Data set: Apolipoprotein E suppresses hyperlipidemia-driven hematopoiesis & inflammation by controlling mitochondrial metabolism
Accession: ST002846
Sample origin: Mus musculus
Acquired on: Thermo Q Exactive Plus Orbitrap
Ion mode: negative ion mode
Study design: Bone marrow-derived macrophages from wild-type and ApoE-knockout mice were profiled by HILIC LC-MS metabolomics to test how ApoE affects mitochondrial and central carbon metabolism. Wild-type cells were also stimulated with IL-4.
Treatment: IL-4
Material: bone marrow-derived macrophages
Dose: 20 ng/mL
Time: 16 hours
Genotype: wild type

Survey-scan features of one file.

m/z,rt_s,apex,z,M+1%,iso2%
182.8252,363,1.0e5,-,-,-
254.9685,363,1.0e5,-,-,-
341.1615,363,9.8e4,-,-,-
297.1712,363,8.6e4,-,-,-
328.1408,363,8.2e4,-,-,-
277.1660,363,7.9e4,-,-,-
214.1452,363,7.8e4,-,-,-
253.0735,363,7.6e4,-,-,-
333.1925,363,7.0e4,-,-,-
388.0265,363,7.0e4,-,-,-
138.0563,363,6.0e4,-,-,-
364.9561,363,5.9e4,-,-,-
278.9887,363,5.7e4,-,-,-
287.1868,363,5.6e4,-,-,-
193.0873,365,8.2e5,1,17,-
217.1084,365,7.6e5,1,15,-
357.1563,365,4.4e5,1,20,-
144.0750,365,3.1e5,-,-,-
169.0121,365,2.9e5,-,-,-
145.0452,365,2.0e5,-,-,-
233.1397,365,1.9e5,-,-,-
128.0719,365,1.8e5,-,-,-
259.1553,365,1.3e5,-,-,-
261.0983,365,1.1e5,-,-,-
346.0157,365,1.0e5,-,-,-
307.0190,365,9.6e4,-,-,-
191.0565,365,9.3e4,-,-,-
261.1711,365,8.7e4,-,-,-
309.0172,365,8.7e4,-,-,-
269.0396,365,8.4e4,-,-,-
249.1347,365,7.9e4,-,-,-
184.9861,365,7.8e4,-,-,-
289.1660,365,7.1e4,-,-,-
197.0070,365,6.6e4,-,-,-
123.0454,365,6.2e4,-,-,-
96.0093,365,5.9e4,-,-,-
283.1195,365,5.8e4,-,-,-
257.7339,365,5.8e4,-,-,-
371.1056,365,5.8e4,-,-,-
297.0171,365,5.6e4,-,-,-
227.0929,367,8.6e5,1,11,-
145.0462,367,1.6e5,-,-,-
204.1325,367,9.9e4,-,-,-
122.0250,367,8.6e4,-,-,-
219.1241,368,4.7e5,-,-,-
292.0234,368,4.3e5,-,-,-
179.0717,368,2.4e5,-,-,-
247.1190,368,2.2e5,-,-,-
172.0983,368,1.6e5,-,-,-
145.2331,368,1.6e5,-,-,-
140.9867,368,1.5e5,-,-,-
141.0224,368,1.3e5,-,-,-
158.9116,368,1.2e5,-,-,-
144.8679,368,9.3e4,-,-,-
209.0822,368,7.1e4,-,-,-
211.8274,368,6.9e4,-,-,-
227.0544,368,6.0e4,-,-,-
327.1461,368,5.9e4,-,-,-
245.0669,368,5.9e4,-,-,-
126.0563,370,7.2e5,-,-,-
155.0717,370,1.9e5,-,-,-
116.9347,370,1.9e5,-,-,-
145.0561,370,1.6e5,-,-,-
213.8261,370,9.8e4,-,-,-
158.9952,370,8.9e4,-,-,-
164.0720,370,6.3e4,-,-,-
283.0858,370,5.2e4,-,-,-
203.0565,372,4.9e5,1,13,-
88.0125,372,2.2e5,-,-,-
160.9117,372,1.4e5,-,-,-
177.0230,372,1.4e5,-,-,-
141.0114,372,1.2e5,-,-,-
275.1868,372,6.6e4,-,-,-
89.0441,372,6.1e4,-,-,-
114.9365,374,3.9e5,-,-,-
177.0772,374,3.4e5,-,-,-
191.0928,374,3.4e5,-,-,-
112.9858,374,2.6e5,-,-,-
205.0721,374,2.3e5,-,-,-
112.0406,374,2.0e5,-,-,-
247.0826,374,1.4e5,-,-,-
275.1139,374,1.2e5,-,-,-
61.0204,374,8.5e4,-,-,-
303.2183,374,7.3e4,-,-,-
141.0246,374,5.9e4,-,-,-
127.0403,375,3.7e5,-,-,-
294.0203,375,1.5e5,-,-,-
271.1918,375,1.4e5,-,-,-
60.0179,375,1.4e5,-,-,-
197.0490,375,9.7e4,-,-,-
111.0453,375,8.9e4,-,-,-
215.0565,375,7.9e4,-,-,-
229.0892,375,6.9e4,-,-,-
351.1124,375,6.5e4,-,-,-
223.0203,377,3.7e5,-,-,-
141.0560,377,1.5e5,-,-,-
299.0066,377,1.0e5,-,-,-
273.0983,377,1.0e5,-,-,-
331.0441,377,9.6e4,-,-,-
313.0520,377,8.2e4,-,-,-
